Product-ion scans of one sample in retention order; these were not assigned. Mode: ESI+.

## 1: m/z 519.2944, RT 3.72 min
m/z 95.0856=426, 105.0700=435, 107.0856=561, 113.0597=589, 119.0855=719, 131.0856=457, 133.1012=585, 145.1010=770, 147.1170=421, 157.1013=536, 159.1170=825, 171.1168=523, 173.1326=686, 185.1323=538, 189.1272=509, 217.1224=535, 501.2799=543, 519.2933=999.

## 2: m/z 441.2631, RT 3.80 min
m/z 81.0701=999, 95.0856=929, 105.0701=659, 107.0856=923, 113.0963=676, 119.0856=752, 121.1011=660, 131.0855=548, 133.1010=795, 145.1011=759, 147.1171=706, 157.1013=528, 159.1166=664, 163.0754=634, 173.0958=547, 173.1328=787, 195.1172=559, 423.2447=542.

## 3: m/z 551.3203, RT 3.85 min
m/z 119.0855=325, 133.1010=189, 145.1016=311, 157.1012=234, 159.1172=294, 161.0963=232, 171.1164=226, 173.1327=315, 175.1118=181, 187.1483=242, 189.1275=208, 199.1118=179, 201.1269=258, 233.1538=179, 497.2889=222, 515.3035=319, 533.3069=234, 551.3264=999.

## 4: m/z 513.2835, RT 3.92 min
m/z 93.0696=114, 95.0857=118, 105.0699=113, 107.0855=120, 119.0856=200, 121.1013=109, 133.1009=123, 145.1011=173, 147.1168=145, 157.1012=144, 159.1165=112, 171.1171=166, 173.1324=128, 187.1120=116, 187.1484=125, 449.2697=99, 467.2792=152, 513.2846=999.

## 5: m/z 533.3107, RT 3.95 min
m/z 99.0805=376, 107.0856=473, 119.0857=613, 131.0856=429, 145.1012=437, 159.1166=559, 171.1164=437, 173.1326=641, 185.1325=489, 187.1484=449, 189.1279=404, 201.1276=434, 203.1434=402, 469.2981=455, 487.3068=651, 497.2937=373, 515.3068=526, 533.3182=999.

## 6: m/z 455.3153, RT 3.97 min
m/z 93.0700=539, 95.0856=563, 99.0805=575, 105.0699=485, 107.0856=920, 119.0856=670, 121.1012=478, 131.0855=456, 133.1012=580, 145.1012=740, 147.1168=532, 157.1012=531, 159.1169=651, 171.1168=490, 173.1325=597, 185.1324=475, 187.1479=474, 455.3189=999.

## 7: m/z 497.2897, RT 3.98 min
m/z 99.0806=258, 105.0698=327, 107.0856=417, 119.0855=539, 131.0855=339, 133.1012=372, 145.1013=435, 147.1169=381, 157.1012=267, 159.1171=350, 161.1321=267, 171.1165=334, 173.1326=424, 185.1325=242, 187.1479=254, 199.1481=229, 451.2840=351, 497.2953=999.

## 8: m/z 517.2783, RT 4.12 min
m/z 105.0700=650, 107.0856=601, 119.0855=999, 131.0856=606, 133.1013=589, 145.1012=897, 157.1013=688, 159.1169=703, 161.0959=520, 171.1168=732, 173.1323=914, 183.1169=742, 185.1327=565, 187.1482=972, 189.1274=569, 201.1274=741, 219.1381=618, 251.1804=477.

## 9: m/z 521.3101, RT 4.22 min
m/z 95.0855=326, 105.0698=363, 107.0855=395, 113.0599=439, 119.0857=600, 135.0803=332, 145.1012=525, 159.1173=546, 161.0963=420, 171.1167=389, 173.1326=424, 175.1119=334, 185.1325=314, 187.1479=338, 189.1275=344, 475.3038=333, 503.2993=467, 521.3132=999.

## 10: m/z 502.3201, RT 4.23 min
m/z 93.0700=389, 95.0856=362, 105.0700=585, 107.0857=468, 119.0856=736, 120.0890=352, 121.1012=390, 133.1013=374, 145.1013=441, 159.1172=440, 161.1326=444, 162.1364=383, 173.1327=561, 174.1359=535, 175.1488=421, 185.1328=362, 188.1516=346, 502.3267=999.

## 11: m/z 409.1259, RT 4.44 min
m/z 81.0702=87, 95.0857=129, 107.0856=104, 109.1014=110, 119.0853=81, 121.1012=81, 133.1012=82, 145.1010=99, 147.1167=79, 159.1167=100, 161.0962=81, 161.1329=73, 173.1326=94, 187.1484=69, 189.1271=144, 191.1432=80, 391.2588=69, 409.1267=999.

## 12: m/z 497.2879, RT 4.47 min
m/z 93.0700=147, 95.0857=182, 105.0700=119, 107.0855=189, 119.0857=231, 121.1015=136, 145.1013=146, 147.1170=118, 159.1177=213, 161.1327=119, 173.0964=123, 173.1327=200, 185.1326=119, 187.1114=121, 201.1275=119, 451.2845=131, 479.3096=182, 497.2836=999.

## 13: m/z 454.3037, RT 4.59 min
m/z 93.0700=514, 95.0856=907, 107.0856=956, 109.1013=737, 119.0856=792, 121.1011=784, 133.1012=919, 134.1045=517, 135.1169=553, 147.1169=535, 173.1325=590, 175.1484=654, 187.1481=521, 213.1640=557, 214.1674=640, 259.1694=821, 260.1732=999, 408.3359=526.

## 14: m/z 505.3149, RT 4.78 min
m/z 93.0698=256, 95.0853=290, 105.0701=276, 107.0856=431, 109.1010=300, 119.0856=390, 121.1010=311, 133.1012=327, 145.1013=338, 159.1172=346, 173.1321=386, 185.1329=265, 187.1491=289, 203.1432=408, 204.1473=305, 451.2831=298, 459.3404=424, 505.3201=999.

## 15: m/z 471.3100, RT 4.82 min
m/z 81.0701=598, 93.0700=708, 95.0855=912, 107.0856=999, 109.1012=679, 119.0856=929, 121.1012=852, 133.1012=755, 135.1168=582, 145.1012=737, 147.1169=600, 159.1169=806, 161.1327=540, 173.1327=743, 175.1487=615, 187.1485=601, 199.1483=586, 471.3068=758.

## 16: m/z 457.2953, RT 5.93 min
m/z 69.0702=283, 81.0702=309, 95.0857=548, 107.0856=566, 109.1014=401, 119.0858=291, 121.1012=387, 133.1014=324, 135.1170=327, 145.1011=315, 147.1168=290, 159.1170=276, 175.1118=263, 187.1485=275, 189.1640=308, 370.2502=636, 411.2885=999, 439.3263=280.

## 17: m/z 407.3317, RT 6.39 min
m/z 81.0702=235, 95.0856=478, 105.0700=281, 107.0856=299, 109.1015=292, 119.0856=339, 121.1011=274, 133.1013=297, 135.1168=210, 145.1016=287, 149.1324=221, 159.1172=278, 163.1486=229, 175.1483=256, 187.1482=999, 189.1638=233, 201.1639=365, 407.3338=913.

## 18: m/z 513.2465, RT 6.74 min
m/z 61.9073=309, 95.0859=675, 109.1013=426, 205.0827=427, 297.1848=592, 325.2156=999, 329.2078=408, 393.2017=935, 397.2720=620, 411.2144=899.

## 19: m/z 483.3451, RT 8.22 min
m/z 270.1590=102, 285.1456=171, 302.1491=117, 305.8638=55, 465.3338=159, 483.3411=999.

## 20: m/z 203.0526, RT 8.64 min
m/z 81.0698=95, 90.0881=88, 111.9681=101, 137.0124=94, 203.0503=999.

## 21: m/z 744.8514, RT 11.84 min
m/z 64.9778=520, 90.9766=65, 158.9639=40, 200.9522=999, 226.9516=44, 336.9268=254.

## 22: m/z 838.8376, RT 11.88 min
m/z 90.9767=316, 110.1195=57, 152.1691=68, 158.9643=449, 226.9517=999, 262.2892=67, 362.9270=140, 589.7905=69, 618.3819=69, 629.0778=71, 643.7110=72, 730.5667=77, 786.2296=73, 796.0952=81.

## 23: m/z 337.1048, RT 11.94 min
m/z 64.9778=999, 90.9766=77, 96.0098=42, 149.0708=45, 200.9521=179, 218.8689=46, 337.1051=639.

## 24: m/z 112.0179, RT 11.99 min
m/z 70.9421=999, 88.9524=719, 89.0020=581, 98.0073=251, 106.9629=188.

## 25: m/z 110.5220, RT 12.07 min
m/z 77.9990=203, 87.0042=999, 88.0043=230, 90.9477=43, 96.0093=63, 97.0096=98.

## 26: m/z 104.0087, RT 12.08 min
m/z 58.0656=52, 60.9869=70, 62.9295=484, 78.9973=152, 97.0077=999, 99.0033=93.

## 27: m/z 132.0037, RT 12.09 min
m/z 62.9295=195, 72.9374=999, 88.0043=381, 89.0020=144, 90.9033=155, 90.9477=776, 97.0095=171, 98.0073=71, 99.0033=169, 108.9583=204, 113.9637=713, 115.9641=53, 121.9662=157, 122.0193=361.

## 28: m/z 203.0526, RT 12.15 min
m/z 52.9143=34, 84.9599=144, 90.1247=41, 111.9685=187, 119.0864=37, 129.9788=112, 147.1174=44, 192.9103=96, 195.1890=46, 203.0517=999.

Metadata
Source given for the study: environmental samples
Mass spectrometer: Q Exactive
Method: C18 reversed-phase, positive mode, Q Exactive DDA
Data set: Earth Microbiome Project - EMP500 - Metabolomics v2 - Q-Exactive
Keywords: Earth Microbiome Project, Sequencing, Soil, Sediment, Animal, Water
